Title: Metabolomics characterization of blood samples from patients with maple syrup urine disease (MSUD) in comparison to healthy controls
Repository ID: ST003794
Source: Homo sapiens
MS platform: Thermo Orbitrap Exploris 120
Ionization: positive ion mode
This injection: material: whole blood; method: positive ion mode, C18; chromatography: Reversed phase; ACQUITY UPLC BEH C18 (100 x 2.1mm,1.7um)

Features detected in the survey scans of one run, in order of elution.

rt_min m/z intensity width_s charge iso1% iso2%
3.63 128.0192 2.7e7 7 - - -
3.63 110.0089 1.7e7 5 - - -
3.64 73.5323 1.4e7 8 - - -
3.65 121.1224 2.8e7 2 - - -
3.67 128.0192 2.6e7 5 - - -
3.68 82.0656 1.8e7 9 - - -
3.69 151.0351 5.5e7 8 - - -
3.70 73.5323 1.4e7 2 - - -
3.73 121.1224 2.8e7 5 - - -
3.73 73.5323 1.4e7 3 - - -
3.74 110.0089 1.7e7 4 - - -
3.75 84.0812 2.3e8 8 1 0 -
3.75 151.0351 5.5e7 3 - - -
3.75 94.0454 4.9e7 11 - - -
3.75 82.0656 1.8e7 5 - - -
3.78 84.0812 2.3e8 6 - - -
3.78 82.0656 1.8e7 4 - - -
3.79 151.0351 5.8e7 4 - - -
3.79 94.0454 5.1e7 6 - - -
3.79 121.1224 2.8e7 4 - - -
3.80 128.0193 2.8e7 4 - - -
3.80 110.0089 1.8e7 6 - - -
3.82 128.0192 2.8e7 4 - - -
3.84 121.1224 3.1e7 3 - - -
3.88 84.0812 2.2e8 3 1 0 -
3.88 82.5375 6.3e7 8 - - -
3.89 110.0089 1.8e7 3 - - -
3.90 84.0812 2.3e8 2 1 0 -
3.90 151.0351 5.9e7 5 - - -
3.90 94.0454 5.4e7 3 1 2 -
3.90 82.0656 1.7e7 6 - - -
3.90 73.5323 1.7e7 4 - - -
3.93 121.1224 2.9e7 7 - - -
3.95 82.5375 7.1e7 7 - - -
3.95 151.0351 6.6e7 4 - - -
3.97 80.0499 3.1e7 4 - - -
3.98 110.0088 1.9e7 2 - - -
3.98 73.5323 1.8e7 2 - - -
3.98 82.0656 1.9e7 6 - - -
4.00 137.0457 1.7e7 27 - - -
4.02 80.0499 3.1e7 5 - - -
4.04 121.1223 2.9e7 7 - - -
4.05 84.0812 2.4e8 5 - - -
4.05 73.5323 1.7e7 5 - - -
4.07 128.0192 2.8e7 12 - - -
4.09 84.0812 2.5e8 4 1 0 -
4.10 82.5375 7.1e7 6 - - -
4.10 121.1223 3.0e7 5 - - -
4.11 73.5323 1.8e7 5 - - -
4.12 453.3424 8.9e7 5 1 26 4
4.12 151.0351 6.8e7 6 - - -
4.12 110.0089 2.0e7 10 - - -
4.12 128.0192 2.8e7 3 - - -
4.16 151.0351 6.7e7 3 - - -
4.17 121.1223 2.8e7 2 - - -
4.18 102.1280 1.7e7 35 - - -
4.19 73.5323 1.8e7 4 - - -
4.20 110.0088 2.0e7 3 - - -
4.21 82.5375 7.2e7 9 - - -
4.21 94.0454 6.8e7 20 - - -
4.21 121.1224 2.6e7 3 - - -
4.23 84.0812 2.5e8 8 1 0 -
4.23 151.0351 7.4e7 3 - - -
4.23 82.0656 1.9e7 13 - - -
4.27 121.1223 2.7e7 2 - - -
4.27 128.0192 2.6e7 2 - - -
4.27 102.1280 1.9e7 6 - - -
4.30 110.0089 2.1e7 8 - - -
4.31 151.0350 7.5e7 5 - - -
4.31 73.5323 2.1e7 3 - - -
4.34 84.0812 2.5e8 7 - - -
4.34 128.0192 2.8e7 6 - - -
4.40 84.0812 2.6e8 5 1 6 -
4.40 121.1223 3.0e7 8 - - -
4.40 128.0192 2.9e7 7 - - -
4.40 73.5323 2.0e7 4 - - -
4.41 80.0499 3.0e7 15 - - -
4.41 82.0656 1.9e7 15 - - -
4.43 151.0351 8.3e7 6 - - -
4.43 110.0089 2.1e7 3 - - -
4.44 82.5375 8.0e7 17 - - -
4.48 84.0812 2.5e8 4 - - -
4.48 73.5323 2.2e7 7 - - -
4.50 128.0192 2.8e7 2 - - -
4.52 121.1224 2.8e7 3 - - -
4.52 82.0656 1.8e7 2 - - -
4.53 151.0351 8.3e7 5 - - -
4.53 94.0454 8.2e7 18 - - -
4.53 110.0089 2.2e7 4 - - -
4.54 82.5375 8.3e7 8 - - -
4.54 128.0192 3.0e7 7 - - -
4.55 84.0812 2.6e8 6 1 0 -
4.55 103.5608 1.4e7 11 - - -
4.56 102.1280 2.1e7 9 - - -
4.60 121.1223 2.9e7 5 - - -
4.60 82.0656 1.9e7 5 - - -
4.60 95.0442 1.4e7 15 - - -
4.61 73.5323 2.0e7 2 - - -
4.64 80.0499 3.0e7 12 - - -
4.64 128.0192 2.8e7 2 - - -
4.64 73.5323 2.2e7 2 - - -
4.67 151.0350 9.2e7 8 - - -
4.67 121.1223 2.8e7 3 - - -
4.67 73.5323 2.2e7 3 - - -
4.68 128.0192 3.0e7 5 - - -
4.69 102.1280 2.2e7 8 - - -
4.71 94.0454 8.8e7 9 - - -
4.71 82.0656 1.8e7 4 - - -
4.71 102.0916 1.5e7 5 - - -
4.73 110.0089 2.3e7 4 - - -
4.73 142.0711 1.7e7 56 - - -
4.73 103.5608 1.6e7 10 - - -
4.74 121.1223 2.9e7 4 - - -
4.75 82.5375 8.8e7 5 - - -
4.76 151.0351 9.1e7 4 - - -
4.77 121.1224 2.6e7 3 - - -
4.79 84.0812 2.8e8 14 1 7 -
4.79 94.0454 1.0e8 7 - - -
4.79 73.5323 2.6e7 10 - - -
4.79 95.0442 1.5e7 6 - - -
4.80 82.0656 1.9e7 10 - - -
4.80 80.0499 3.1e7 7 - - -
4.80 110.0089 2.4e7 5 - - -
4.82 121.1224 2.8e7 3 - - -
4.82 102.0916 1.4e7 5 - - -
4.84 128.0192 3.1e7 7 - - -
4.84 95.0442 1.5e7 4 - - -
4.85 151.0351 9.9e7 3 - - -
4.85 102.1280 2.7e7 13 - - -
4.85 110.0089 2.4e7 2 - - -
4.86 142.0712 1.7e7 8 - - -
4.87 128.0192 3.0e7 3 - - -
4.88 73.5323 2.6e7 2 - - -
4.88 121.1223 2.5e7 2 - - -
4.89 94.0454 1.0e8 4 - - -
4.89 95.0442 1.8e7 7 - - -
4.89 103.5608 1.7e7 4 - - -
4.91 102.0916 1.4e7 8 - - -
4.91 84.0812 2.8e8 6 1 0 -
4.92 80.0499 3.0e7 2 - - -
4.92 82.0656 1.9e7 8 - - -
4.93 94.0454 1.1e8 2 - - -
4.93 151.0351 9.8e7 4 - - -
4.93 82.5375 9.6e7 3 1 1 -
4.93 128.0192 3.1e7 3 - - -
4.93 73.5323 2.6e7 3 - - -
4.93 110.0088 2.4e7 5 - - -
4.93 142.0711 1.9e7 3 - - -
4.93 85.0845 1.7e7 5 - - -
4.95 121.1223 2.7e7 2 - - -
4.96 110.0088 2.5e7 3 - - -
4.97 102.1280 2.6e7 4 - - -
4.98 80.0499 2.9e7 5 - - -
4.98 84.0812 2.7e8 4 1 0 -
4.98 73.5323 2.9e7 3 - - -
4.99 121.1223 2.8e7 7 - - -
5.00 128.0192 2.9e7 5 - - -
5.02 80.0499 2.9e7 4 - - -
5.03 102.1280 2.7e7 4 - - -
5.06 84.0812 2.9e8 5 1 6 -
5.08 94.0454 1.2e8 9 - - -
5.08 82.5375 9.8e7 7 - - -
5.08 80.0499 3.1e7 7 - - -
5.08 128.0192 3.1e7 4 1 14 -
5.08 110.0088 2.7e7 4 - - -
5.08 103.5608 2.2e7 18 - - -
5.08 83.5363 1.5e7 51 - - -
5.10 151.0350 1.1e8 15 - - -
5.11 73.5323 3.0e7 7 - - -
5.12 95.0442 1.9e7 9 - - -
5.16 95.0442 1.8e7 4 - - -
5.17 82.5375 9.9e7 2 - - -
5.18 102.1280 3.2e7 7 - - -
5.18 110.0089 2.5e7 2 - - -
5.19 128.0192 3.0e7 7 - - -
5.20 82.5375 9.0e7 3 - - -
5.21 102.1280 2.9e7 5 - - -
5.22 80.0499 3.1e7 3 - - -
5.23 121.1223 2.9e7 9 - - -
5.23 82.0142 1.5e7 13 - - -
5.24 94.0454 1.2e8 5 - - -
5.26 151.0350 1.2e8 5 - - -
5.26 73.5323 3.4e7 10 - - -
5.26 128.0192 3.1e7 2 - - -
5.26 121.1223 2.6e7 2 - - -
5.26 103.5608 2.2e7 3 1 3 -
5.26 80.0499 3.0e7 2 - - -
5.28 84.0812 3.0e8 13 - - -
5.28 218.2110 2.9e7 3 1 13 -
5.29 80.0499 3.2e7 3 - - -
5.30 110.0088 2.8e7 8 - - -
5.31 151.0350 1.2e8 3 - - -
5.32 128.0192 3.0e7 4 - - -
5.32 80.0499 2.8e7 3 - - -
5.33 82.5376 9.3e7 5 - - -
5.35 110.0088 2.8e7 6 - - -
5.36 151.0350 1.3e8 4 - - -
5.36 128.0192 3.3e7 8 - - -
5.36 102.1280 3.1e7 7 - - -
5.36 80.0499 3.0e7 3 - - -
5.37 121.1223 2.8e7 3 - - -
5.38 414.3050 1.8e7 14 1 22 3
5.40 84.0812 2.9e8 6 - - -
5.40 121.1223 3.0e7 6 - - -
5.41 94.0454 1.4e8 6 - - -
5.41 102.1280 3.1e7 3 - - -
5.41 82.0656 2.0e7 20 - - -
5.43 102.0916 1.5e7 5 1 8 -
5.45 151.0351 1.3e8 7 - - -
5.45 110.0089 2.9e7 8 - - -
5.45 100.0246 1.4e7 9 - - -
5.46 82.0142 1.6e7 20 - - -
5.47 142.0711 2.5e7 34 - - -
5.51 128.0192 3.2e7 3 - - -
5.53 151.0351 1.4e8 2 - - -
5.54 121.1224 2.8e7 2 - - -
5.56 121.1224 2.6e7 4 - - -
5.57 151.0351 1.4e8 3 - - -
5.57 73.5323 3.9e7 17 - - -
5.57 128.0192 3.2e7 2 - - -
5.57 110.0089 3.1e7 2 - - -
5.58 84.0812 3.2e8 11 1 6 -
5.58 94.0454 1.6e8 7 - - -
5.58 82.5375 1.1e8 7 - - -
5.58 80.0499 3.2e7 22 - - -
5.58 142.0712 2.9e7 5 1 5 -
5.61 82.5376 1.1e8 2 - - -
5.61 83.5363 1.7e7 31 - - -
5.62 128.0192 3.0e7 4 - - -
5.62 110.0088 2.8e7 5 1 15 -
5.62 103.5608 2.6e7 25 - - -
5.66 88.1125 1.5e7 10 - - -
5.68 110.0089 3.1e7 6 1 4 -
5.69 94.0454 1.6e8 8 1 1 -
5.69 123.0404 4.7e7 36 1 4 15
5.69 128.0192 3.1e7 5 - - -
5.69 189.0969 1.8e7 126 - - -
5.69 170.0660 1.3e8 101 1 3 13
5.69 94.5458 2.0e7 37 - - -
5.69 82.0657 1.6e7 3 - - -
5.69 83.0379 1.5e7 104 - - -
5.70 151.0351 1.5e8 16 1 4 15
5.70 102.1280 4.0e7 18 - - -
5.70 103.5608 2.5e7 17 - - -
5.71 142.0712 2.9e7 9 - - -
5.71 95.0442 2.7e7 37 - - -
5.71 152.0358 1.7e7 89 - - -
5.72 85.0845 1.9e7 4 - - -
5.83 110.0089 2.2e7 3 - - -
5.83 187.1261 1.4e7 4 1 11 -
5.86 110.0089 2.2e7 2 1 3 -
5.87 84.0812 2.8e8 2 - - -
5.89 94.0454 1.6e8 6 1 1 -
5.89 151.0351 1.3e8 4 - - -
5.89 73.5323 3.0e7 6 - - -
5.89 95.0442 2.4e7 10 - - -
5.89 114.0915 2.2e7 7 - - -
5.90 88.1124 2.5e7 2 - - -
5.91 84.0812 3.6e8 3 - - -
5.91 530.3886 2.2e7 5 1 32 9
5.91 102.0916 1.7e7 9 - - -
5.92 102.1280 7.7e7 6 - - -
5.92 246.2423 4.5e7 2 1 15 -
5.92 73.5323 2.8e7 5 - - -
5.93 82.0656 1.9e7 15 - - -
5.93 535.3440 1.4e7 6 1 37 -
5.95 84.0812 3.7e8 1 - - -
5.95 114.0915 2.2e7 6 - - -
5.99 149.0232 1.6e8 2 1 8 1
5.99 223.0961 5.0e7 2 1 13 -
5.99 209.0805 1.7e7 2 1 13 -
5.99 346.1491 1.4e7 3 1 26 12
6.01 102.1280 1.2e8 5 - - -
6.01 105.0701 6.3e7 1 1 12 -
6.01 82.5375 3.0e7 4 - - -
6.01 279.0927 1.5e7 3 1 19 -
6.02 362.3256 2.6e7 3 1 22 -
6.02 267.1222 2.3e7 3 1 18 -
6.02 205.0782 1.7e7 3 2 34 -
6.03 274.2735 4.8e8 3 1 17 1
6.03 387.1794 3.6e8 3 1 24 4
6.03 409.1613 1.3e8 3 1 24 4
6.03 318.2996 1.3e8 3 1 20 2
6.03 404.2059 1.1e8 3 1 26 4
6.03 425.1351 1.0e8 3 1 23 5
6.03 121.0649 4.8e7 3 1 9 -
6.03 455.1539 1.8e7 3 1 35 13
6.05 230.2475 2.8e7 3 1 15 -
6.05 84.0812 4.3e8 6 - - -
6.05 102.1280 1.4e8 3 - - -
6.05 102.0916 2.3e7 9 - - -
6.06 376.2585 2.8e7 3 1 20 -
6.06 246.1517 1.6e7 3 1 15 -
6.07 288.2891 1.4e8 4 1 18 2
6.08 304.2991 8.3e7 3 1 23 2
6.08 225.1957 7.0e7 3 1 14 -
6.09 437.1925 2.3e8 3 1 25 5
6.09 119.0856 2.0e8 2 1 10 -
6.10 415.2106 7.4e8 3 1 27 4
6.10 432.2371 2.1e8 3 1 27 4
6.10 453.1663 1.6e8 4 1 26 6
6.10 135.0803 5.2e7 3 1 10 -
6.10 281.1377 3.7e7 3 1 19 -
6.10 91.0546 3.7e7 2 1 7 -
6.10 516.2944 3.0e7 3 1 31 6
6.10 107.0857 2.0e7 3 1 10 -
6.10 460.2680 1.8e7 6 1 33 -
6.10 502.3151 1.6e7 3 1 26 -
6.11 94.0454 3.4e7 6 - - -
6.12 84.0812 4.5e8 6 1 6 -
6.12 346.3307 2.4e7 3 1 24 -
6.12 82.0656 2.0e7 12 - - -
6.12 102.1280 1.7e8 2 - - -
6.12 302.3047 6.9e7 3 1 20 -
6.13 121.1223 3.2e7 6 1 8 -
6.14 359.2872 5.6e7 3 1 27 5
6.14 172.1693 4.5e7 2 1 11 -
6.14 377.2979 4.1e7 3 1 23 5
6.14 430.3455 3.1e7 3 1 32 -
6.14 372.3099 2.3e7 3 1 25 -
6.14 358.2811 1.7e7 2 - - -
6.15 316.3203 2.9e7 4 1 22 -
6.15 435.3010 2.3e7 3 1 27 -
6.15 332.3304 5.8e7 3 1 24 3
6.15 398.3255 2.1e7 3 1 31 -
6.16 84.0812 4.1e8 2 - - -
6.17 114.0914 2.2e7 3 - - -
6.18 82.0655 1.9e7 2 - - -
6.19 297.2027 2.2e7 3 1 13 -
6.19 165.0881 1.9e7 3 1 6 -
6.19 300.2890 2.6e7 3 1 18 -
6.19 374.3619 1.8e7 3 1 23 -
6.20 330.3358 5.3e7 3 1 20 -
6.21 84.0812 4.3e8 11 - - -
6.21 102.1280 2.2e8 5 - - -
6.21 114.0914 2.2e7 3 1 9 -
6.21 82.0655 1.7e7 6 - - -
6.22 403.3600 1.6e8 3 1 24 4
6.22 400.3412 9.5e7 3 1 25 4
6.22 356.3513 1.4e7 4 1 28 -
6.23 426.3567 7.1e7 3 1 28 4
6.25 383.2030 4.1e7 3 1 22 -
6.26 149.0231 1.9e8 3 1 8 -
6.26 301.1403 1.2e8 3 1 18 2
6.26 279.1585 9.6e7 3 1 17 -
6.26 209.0805 2.2e7 3 1 14 -
6.26 317.1142 1.4e7 2 1 19 -
6.26 200.2005 3.5e7 3 1 13 -
6.27 102.1279 2.3e8 4 - - -
6.27 296.2577 3.9e7 3 1 18 -
6.27 278.2472 2.7e7 3 1 18 -
6.27 318.2395 1.9e7 4 1 24 -
6.28 358.3669 2.7e7 3 1 24 -
6.30 428.3717 3.2e7 4 1 27 4
6.30 425.2134 2.6e7 3 1 21 -
6.30 114.0914 1.9e7 8 - - -
6.30 82.0655 1.6e7 3 - - -
6.31 310.3096 1.6e7 23 - - -
6.33 494.3229 2.7e7 5 1 28 5
6.34 102.0916 2.3e7 3 - - -
6.35 252.2317 2.9e7 3 1 16 -
6.35 520.3385 2.7e7 5 1 29 -
6.36 303.1771 2.5e7 24 1 15 -
6.37 84.0811 3.9e8 12 - - -
6.37 82.0655 1.6e7 12 - - -
6.38 261.2207 2.0e7 4 1 21 -
6.39 278.2473 1.1e8 5 1 20 -
6.40 102.1279 2.8e8 14 - - -
6.40 228.2318 1.1e8 3 1 13 -
6.40 88.1124 9.4e7 28 - - -
6.40 786.5994 2.7e7 11 1 50 -
6.42 254.2473 4.0e8 3 1 18 2
6.44 95.0858 3.4e7 4 - - -
6.44 480.3072 2.7e7 4 1 32 -
6.44 114.0914 2.4e7 19 - - -
6.44 102.0915 2.0e7 4 - - -
6.44 81.0703 1.7e7 2 - - -
6.45 184.1693 2.9e7 5 1 18 -
6.46 280.2629 3.3e9 4 1 20 -
6.46 263.2364 5.7e8 4 1 20 2
6.46 559.5183 1.9e8 3 1 39 -
6.46 245.2259 1.5e8 4 1 20 1
6.46 198.1849 3.7e7 4 1 13 -
6.46 91.0545 2.8e7 5 1 10 -
6.46 109.1013 2.7e7 4 1 10 -
6.46 142.1225 2.3e7 13 1 10 -
6.46 170.1536 2.3e7 5 1 12 -
6.46 156.1381 2.2e7 4 1 12 -
6.46 118.0652 1.8e7 4 1 10 -
6.46 224.2004 1.7e7 4 1 15 -
6.46 105.0701 1.4e7 5 - - -
6.46 128.1069 1.4e7 4 - - -
6.46 119.0856 1.4e7 7 - - -
6.47 81.0703 2.3e7 3 1 11 -
6.47 242.2472 1.6e7 4 1 19 -
6.47 210.1849 1.6e7 4 1 19 -
6.48 438.2968 6.5e7 3 1 24 -
6.48 496.3386 5.4e7 4 1 31 5
6.48 95.0858 3.6e7 9 - - -
6.49 559.4166 7.0e7 3 1 31 6
